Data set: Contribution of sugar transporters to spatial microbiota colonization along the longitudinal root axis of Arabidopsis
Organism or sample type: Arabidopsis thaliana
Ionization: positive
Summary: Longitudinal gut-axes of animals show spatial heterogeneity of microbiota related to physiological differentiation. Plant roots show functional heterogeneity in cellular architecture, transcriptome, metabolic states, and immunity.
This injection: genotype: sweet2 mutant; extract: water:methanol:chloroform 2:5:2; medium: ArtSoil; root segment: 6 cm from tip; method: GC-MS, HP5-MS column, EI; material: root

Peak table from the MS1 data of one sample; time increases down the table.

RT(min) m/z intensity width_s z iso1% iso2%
18.23 145.0 1.8e3 2 - - -
18.23 279.0 1.8e3 2 - - -
18.23 475.0 1.1e3 2 1 48 -
18.24 356.1 9.8e3 2 - - -
18.24 295.1 7.3e3 2 - - -
18.24 267.0 4.8e3 2 1 29 28
18.24 327.0 4.2e3 2 1 31 28
18.24 505.1 3.8e3 2 1 32 17
18.24 401.0 3.2e3 2 - - -
18.24 369.1 2.5e3 2 - - -
18.24 265.0 2.3e3 2 - - -
18.24 192.0 2.2e3 4 - - -
18.24 324.9 2.1e3 2 - - -
18.24 297.0 1.8e3 2 1 28 -
18.24 370.1 1.5e3 1 - - -
18.24 433.1 1.1e3 2 1 39 -
18.24 415.1 3.8e3 2 1 39 29
18.24 218.0 2.1e3 4 - - -
18.24 189.0 1.8e3 3 - - -
18.24 332.1 1.8e3 2 - - -
18.24 339.0 1.5e3 2 1 34 -
18.24 401.9 1.4e3 2 - - -
18.24 460.9 1.1e3 2 - - -
18.24 217.1 7.4e3 3 - - -
18.24 205.1 4.5e3 2 - - -
18.24 307.1 2.5e3 2 - - -
18.24 421.2 2.0e3 2 - - -
18.24 305.1 1.6e3 2 - - -
18.24 206.0 1.4e3 3 - - -
18.24 84.0 1.4e3 6 - - -
18.24 114.0 1.1e3 3 - - -
18.25 331.1 4.5e3 3 - - -
18.25 319.1 2.2e3 2 1 36 22
18.25 262.1 1.9e3 2 - - -
18.25 204.1 2.8e3 3 - - -
18.25 259.1 2.1e3 2 - - -
18.25 219.1 1.3e3 3 - - -
18.27 95.0 1.1e3 8 - - -
18.36 145.0 1.8e3 2 - - -
18.36 129.0 2.5e3 3 - - -
18.36 115.9 1.4e3 4 - - -
18.37 369.3 2.6e3 2 1 39 -
18.37 117.0 5.0e3 3 - - -
18.37 218.0 2.1e3 3 - - -
18.41 319.1 1.4e3 2 - - -
18.41 307.1 1.2e3 3 - - -
18.43 97.0 1.6e3 1 - - -
18.48 182.0 1.3e3 2 - - -
18.51 331.1 2.2e3 2 - - -
18.52 271.0 1.2e3 2 - - -
18.52 270.0 1.1e3 2 - - -
18.52 197.0 2.9e3 1 1 21 21
18.55 299.1 5.7e3 2 1 26 18
18.55 343.0 1.2e3 2 1 32 -
18.55 182.1 1.1e3 2 - - -
18.55 318.1 8.7e3 2 1 32 14
18.55 315.1 6.8e3 2 1 24 19
18.56 217.1 5.4e3 8 - - -
18.56 387.1 2.8e3 2 1 37 -
18.56 389.1 1.7e3 2 1 33 -
18.56 254.9 1.2e3 9 - - -
18.60 245.0 1.1e3 1 - - -
18.63 295.0 2.4e3 2 1 32 17
18.63 221.0 4.9e3 2 1 27 23
18.63 369.1 1.2e3 2 - - -
18.63 66.9 1.9e3 35 - - -
18.63 355.0 1.2e3 3 - - -
18.64 205.0 1.8e3 3 - - -
18.64 204.1 5.5e3 2 - - -
18.65 361.1 1.5e3 1 1 35 19
18.65 218.0 1.9e3 3 - - -
18.77 205.0 1.7e3 3 - - -
18.77 430.1 1.8e3 2 1 37 27
18.77 360.1 1.6e3 2 - - -
18.89 165.0 4.7e3 2 1 21 -
18.95 206.0 1.2e3 1 - - -
18.95 204.1 7.7e3 2 - - -
18.95 275.1 1.3e3 1 - - -
18.95 361.2 4.2e3 1 1 33 14
18.95 205.1 2.6e3 2 - - -
19.00 230.0 1.2e3 1 - - -
19.01 129.0 4.6e3 3 - - -
19.01 130.0 4.2e3 3 - - -
19.01 143.0 2.3e3 3 - - -
19.01 243.1 2.0e3 2 - - -
19.01 259.0 1.8e3 2 1 26 17
19.01 215.0 1.8e3 2 - - -
19.01 175.0 1.1e3 3 - - -
19.01 407.1 1.8e3 2 1 42 20
19.01 305.1 1.2e3 3 - - -
19.01 289.1 2.2e3 2 - - -
19.03 257.0 1.8e3 3 - - -
19.03 232.0 1.5e3 2 - - -
19.03 247.0 1.4e3 2 - - -
19.03 83.0 1.3e3 4 - - -
19.03 159.0 1.2e3 4 - - -
19.03 117.0 8.4e3 5 1 16 -
19.03 273.1 7.0e3 2 1 23 13
19.03 319.1 2.7e3 2 1 32 21
19.03 157.0 2.6e3 4 - - -
19.03 245.1 2.2e3 3 - - -
19.03 189.0 2.2e3 3 - - -
19.03 155.0 1.8e3 3 - - -
19.03 229.1 1.6e3 2 - - -
19.04 363.2 5.6e3 2 1 34 17
19.04 231.1 2.7e3 3 - - -
19.04 383.3 2.0e3 1 - - -
19.04 183.0 1.7e3 3 - - -
19.06 101.0 1.7e3 9 - - -
19.06 116.0 2.2e3 2 - - -
19.06 161.0 1.9e3 2 - - -
19.08 97.0 1.8e3 2 - - -
19.10 361.2 6.5e3 2 - - -
19.10 172.1 4.8e3 2 - - -
19.10 243.0 2.2e3 2 - - -
19.10 271.1 1.9e3 2 - - -
19.10 363.1 1.4e3 2 1 27 -
19.10 289.1 1.2e3 2 1 27 -
19.10 169.0 1.8e3 3 - - -
19.11 84.0 1.8e3 3 - - -
19.11 100.0 1.7e3 2 - - -
19.11 156.0 1.5e3 3 - - -
19.11 200.1 1.3e3 2 - - -
19.11 82.0 1.2e3 3 - - -
19.11 362.1 2.6e3 2 - - -
19.12 205.0 3.5e3 3 - - -
19.12 248.9 1.7e3 3 1 25 -
19.12 415.0 5.8e3 2 - - -
19.12 369.1 5.5e3 2 1 39 27
19.12 326.9 5.4e3 2 - - -
19.12 265.0 3.8e3 2 1 31 -
19.12 279.0 2.4e3 2 - - -
19.12 399.0 2.2e3 2 1 40 -
19.12 339.0 2.1e3 2 - - -
19.12 458.9 1.1e3 2 - - -
19.13 267.0 7.5e3 2 1 29 23
19.13 401.0 5.4e3 2 1 37 27
19.13 505.1 4.6e3 2 1 41 16
19.13 325.0 3.4e3 2 1 36 -
19.13 416.0 2.8e3 2 - - -
19.13 145.0 2.4e3 2 - - -
19.13 475.0 2.0e3 1 1 42 -
19.13 206.0 1.7e3 2 - - -
19.13 359.0 1.7e3 2 1 19 -
19.13 489.0 1.5e3 2 - - -
19.13 250.9 1.4e3 3 - - -
19.13 413.0 1.1e3 2 1 43 -
19.13 460.9 1.9e3 2 1 40 -
19.13 417.0 1.6e3 2 - - -
19.13 489.1 1.5e3 2 - - -
19.13 327.9 1.9e3 2 - - -
19.13 577.2 1.5e3 2 - - -
19.25 206.0 1.8e3 2 - - -
19.25 175.0 1.6e3 2 - - -
19.25 204.0 5.5e3 2 - - -
19.25 129.0 3.5e3 3 - - -
19.25 218.0 2.3e3 2 - - -
19.25 205.0 2.2e3 2 - - -
19.26 217.0 7.4e3 2 - - -
19.26 361.2 1.3e3 2 - - -
19.31 91.0 3.1e3 3 - - -
19.32 206.1 2.3e3 2 - - -
19.33 101.0 2.2e3 2 - - -
19.33 96.9 1.9e3 14 - - -
19.33 239.1 1.7e3 1 1 27 -
19.33 371.3 7.1e3 2 1 30 9
19.33 203.0 1.9e3 2 - - -
19.46 361.1 1.8e3 2 1 31 19
19.51 295.0 2.2e3 2 1 28 30
19.51 128.0 1.9e3 3 - - -
19.51 369.1 1.2e3 2 - - -
19.51 218.1 4.1e3 2 - - -
19.51 221.0 3.7e3 2 1 27 25
19.51 232.1 3.4e3 1 - - -
19.51 355.1 1.7e3 2 - - -
19.51 345.1 1.4e3 2 - - -
19.51 68.0 1.2e3 2 - - -
19.51 273.0 1.1e3 2 1 28 -
19.51 356.0 1.1e3 1 1 38 -
19.51 246.1 3.3e3 2 1 28 17
19.51 219.1 1.9e3 2 - - -
19.51 142.0 1.4e3 2 - - -
19.51 373.1 1.1e3 2 1 39 -
19.51 157.0 1.1e3 3 - - -
19.51 156.0 1.1e3 3 - - -
19.58 132.0 2.9e3 3 - - -
19.58 145.0 1.8e3 2 - - -
19.58 117.0 4.6e3 3 - - -
19.58 397.3 2.3e3 2 1 35 -
19.66 204.1 3.3e3 2 - - -
19.68 96.9 1.9e3 15 - - -
19.74 105.9 1.5e3 142 - - -
19.76 129.0 3.5e3 6 - - -
19.95 90.0 1.1e3 3 - - -
19.95 177.0 8.2e3 2 1 17 -
19.95 101.0 8.0e3 2 - - -
19.95 241.1 7.3e3 2 - - -
19.95 142.0 5.8e3 2 - - -
19.95 113.0 5.7e3 2 - - -
19.95 89.0 5.3e3 2 - - -
19.95 292.1 4.3e3 2 - - -
19.95 242.1 3.1e3 2 - - -
19.95 202.0 2.8e3 2 - - -
19.95 235.0 2.3e3 2 1 24 -
19.95 234.1 2.3e3 2 - - -
19.95 185.0 2.3e3 2 - - -
19.95 154.0 1.9e3 2 - - -
19.95 278.0 1.7e3 2 - - -
19.95 377.1 1.6e3 2 - - -
19.95 125.0 1.5e3 2 - - -
19.95 375.1 1.2e3 2 - - -
19.95 310.0 1.1e3 2 - - -
19.96 247.1 8.7e3 2 1 26 -
19.96 347.1 8.5e3 2 1 34 -
19.96 145.0 8.2e3 2 - - -
19.96 306.1 8.1e3 2 - - -
19.96 265.0 8.0e3 2 - - -
19.96 190.1 7.6e3 2 - - -
19.96 233.1 7.5e3 2 - - -
19.96 232.1 7.4e3 2 - - -
19.96 293.1 7.0e3 2 1 30 -
19.96 183.0 6.7e3 2 1 21 -
19.96 81.0 6.1e3 2 - - -
19.96 227.1 6.0e3 2 - - -
19.96 435.2 5.8e3 2 - - -
19.96 115.0 5.3e3 2 - - -
19.96 255.0 5.2e3 2 - - -
19.96 307.1 5.2e3 2 1 27 17
19.96 109.0 5.1e3 2 - - -
19.96 317.1 5.1e3 2 - - -
19.96 141.0 4.8e3 2 - - -
19.96 346.1 4.7e3 2 - - -
19.96 116.0 4.5e3 2 - - -
19.96 102.0 4.4e3 2 - - -
19.96 87.0 4.3e3 2 - - -
19.96 201.0 4.1e3 2 - - -
19.96 156.1 4.1e3 2 - - -
19.96 303.1 3.9e3 2 - - -
19.96 153.0 3.6e3 2 - - -
19.96 359.1 3.5e3 2 - - -
19.96 181.0 3.3e3 2 - - -
19.96 151.0 3.1e3 2 - - -
19.96 85.0 3.0e3 3 - - -
19.96 318.2 3.0e3 2 - - -
19.96 436.2 2.9e3 2 - - -
19.96 349.1 2.8e3 1 1 27 9
19.96 270.1 2.7e3 3 - - -
19.96 99.0 2.7e3 2 - - -
19.96 266.0 2.7e3 2 - - -
19.96 304.1 2.5e3 2 - - -
19.96 335.1 2.4e3 2 1 23 25
19.96 256.0 2.2e3 2 - - -
19.96 275.0 2.1e3 2 1 25 -
19.96 373.1 1.9e3 2 - - -
19.96 195.0 1.9e3 9 - - -
19.96 467.1 1.9e3 2 - - -
19.96 339.9 1.8e3 2 - - -
19.96 228.1 1.8e3 2 - - -
19.96 114.0 1.5e3 2 - - -
19.96 140.0 1.4e3 2 - - -
19.96 211.0 1.3e3 3 - - -
19.96 290.0 1.3e3 2 - - -
19.96 162.0 1.1e3 2 - - -
19.96 310.8 1.1e3 2 - - -
19.96 504.2 9.6e3 2 - - -
19.96 415.0 9.4e3 2 1 41 30
19.96 401.0 9.3e3 2 1 42 -
19.96 450.2 8.8e3 2 - - -
19.96 163.0 6.4e3 2 1 20 -
19.96 505.2 6.2e3 2 1 43 21
19.96 279.0 5.8e3 2 - - -
19.96 173.0 5.3e3 2 1 21 -
19.96 199.0 5.2e3 2 1 21 -
19.96 175.0 4.6e3 2 - - -
19.96 433.1 4.0e3 1 1 30 -
19.96 339.0 3.9e3 2 - - -
19.96 399.0 3.7e3 2 - - -
19.96 161.0 3.5e3 2 - - -
19.96 489.1 3.4e3 2 1 43 -
19.96 463.1 3.3e3 2 - - -
19.96 139.0 3.2e3 2 - - -
19.96 461.0 3.2e3 2 - - -
19.96 403.0 2.9e3 2 1 30 -
19.96 289.1 2.9e3 2 - - -
19.96 249.0 2.8e3 3 1 29 -
19.96 413.1 2.6e3 2 1 35 -
19.96 187.0 2.6e3 2 - - -
19.96 280.1 2.5e3 2 - - -
19.96 263.0 2.4e3 2 1 30 -
19.96 464.2 2.2e3 2 - - -
19.96 459.0 2.2e3 2 1 42 -
19.96 167.0 2.1e3 2 - - -
19.96 577.2 2.0e3 2 1 58 -
19.96 250.9 2.0e3 3 - - -
19.96 385.0 2.0e3 2 1 31 -
19.96 61.0 1.9e3 7 - - -
19.96 535.0 1.8e3 2 1 48 -
19.96 462.0 1.7e3 1 - - -
19.96 277.1 1.7e3 2 - - -
19.96 400.0 1.7e3 2 - - -
19.96 374.1 1.7e3 2 - - -
19.96 353.1 1.6e3 2 - - -
19.96 405.1 1.6e3 5 - - -
19.96 476.0 1.5e3 2 - - -
19.96 285.0 1.5e3 2 - - -
19.96 477.0 1.1e3 2 1 35 -
19.96 327.0 8.6e3 2 1 33 -
19.96 325.0 6.1e3 2 1 32 -
19.96 475.0 2.7e3 2 - - -
19.96 88.0 2.0e3 3 - - -
19.96 175.9 1.4e3 3 - - -
19.96 473.0 1.3e3 1 1 45 -
19.96 491.0 1.1e3 2 - - -
19.97 315.0 1.3e3 2 - - -
19.97 197.0 5.4e3 2 - - -
20.01 83.1 4.2e3 2 - - -
20.01 71.1 4.0e3 2 - - -
20.01 111.1 3.8e3 2 - - -
20.01 213.1 2.9e3 2 - - -
20.01 172.0 1.3e3 2 - - -
20.01 201.1 6.3e3 2 1 23 -
20.01 313.2 4.9e3 2 1 32 -
20.01 329.2 4.5e3 2 1 29 -
20.01 98.0 3.2e3 1 - - -
20.01 95.1 2.9e3 2 - - -
20.01 159.0 2.5e3 2 - - -
20.01 70.0 2.4e3 2 - - -
20.01 84.0 2.0e3 2 - - -
20.01 82.0 1.9e3 2 - - -
20.01 139.0 1.9e3 2 - - -
20.01 123.1 1.7e3 2 - - -
20.01 112.1 1.6e3 2 - - -
20.01 469.3 1.1e3 2 1 45 -
20.02 247.1 2.8e3 2 - - -
20.09 71.1 5.5e3 2 - - -
20.09 145.1 4.2e3 2 - - -
20.09 159.0 4.2e3 2 1 17 -
20.09 143.0 4.2e3 2 1 19 -
20.09 247.1 3.1e3 2 1 26 -
20.09 113.0 3.0e3 2 - - -
20.09 66.9 2.7e3 7 - - -
20.09 82.0 2.7e3 2 - - -
20.09 246.1 2.6e3 2 - - -
20.09 215.1 2.0e3 3 - - -
20.09 123.0 1.7e3 2 - - -
20.10 117.0 8.5e3 3 - - -
20.10 313.2 7.2e3 2 1 28 -
20.10 83.0 5.8e3 2 - - -
20.10 97.0 5.1e3 3 - - -
20.10 132.0 4.5e3 3 - - -
20.10 213.1 4.4e3 2 1 25 -
20.10 85.1 4.3e3 3 - - -
20.10 98.0 3.8e3 2 - - -
20.10 95.1 3.8e3 2 - - -
20.10 70.0 3.2e3 2 - - -
20.10 81.0 2.9e3 3 - - -
20.10 139.1 2.7e3 2 - - -
20.10 231.1 2.7e3 2 - - -
20.10 116.0 2.1e3 3 - - -
20.10 229.1 2.1e3 2 - - -
20.10 172.0 1.8e3 2 - - -
20.10 228.1 1.8e3 2 - - -
20.10 171.0 1.8e3 2 - - -
20.10 110.0 1.4e3 3 - - -
20.10 243.0 1.4e3 3 - - -
20.10 138.0 1.2e3 1 - - -
20.10 92.9 1.1e3 7 - - -
20.10 201.1 8.5e3 2 1 20 17
20.10 111.1 6.6e3 2 - - -
20.10 329.2 6.6e3 2 1 29 -
20.10 112.0 3.2e3 2 - - -
20.10 156.0 3.0e3 3 - - -
20.10 169.1 3.0e3 2 - - -
20.10 84.0 2.8e3 2 - - -
20.10 157.0 2.8e3 2 - - -
20.10 99.0 2.2e3 2 - - -
20.10 297.2 1.9e3 2 - - -
20.10 170.1 1.8e3 2 - - -
20.10 125.0 1.7e3 3 - - -
20.10 154.0 1.3e3 3 - - -
20.10 230.0 1.2e3 2 - - -
20.10 121.0 1.1e3 3 - - -
20.10 129.0 8.3e3 2 - - -
20.10 173.0 2.5e3 2 - - -
20.10 469.3 2.4e3 2 1 27 -
20.10 109.0 2.3e3 2 - - -
20.10 155.0 1.5e3 2 - - -
20.10 238.2 1.4e3 2 - - -
20.10 68.0 1.2e3 3 - - -
20.11 185.1 4.7e3 2 1 18 18
20.11 367.3 1.5e3 2 1 30 -
20.11 137.1 1.1e3 2 - - -
20.11 296.2 1.7e3 1 - - -
20.11 421.1 1.5e3 2 1 44 -
20.11 386.2 1.4e3 2 1 37 -
20.13 363.1 1.4e3 2 1 34 -
20.14 180.9 1.1e3 2 - - -
20.14 197.0 1.4e3 4 - - -
20.33 221.0 4.4e3 2 1 23 -
20.33 369.1 1.2e3 2 1 35 -
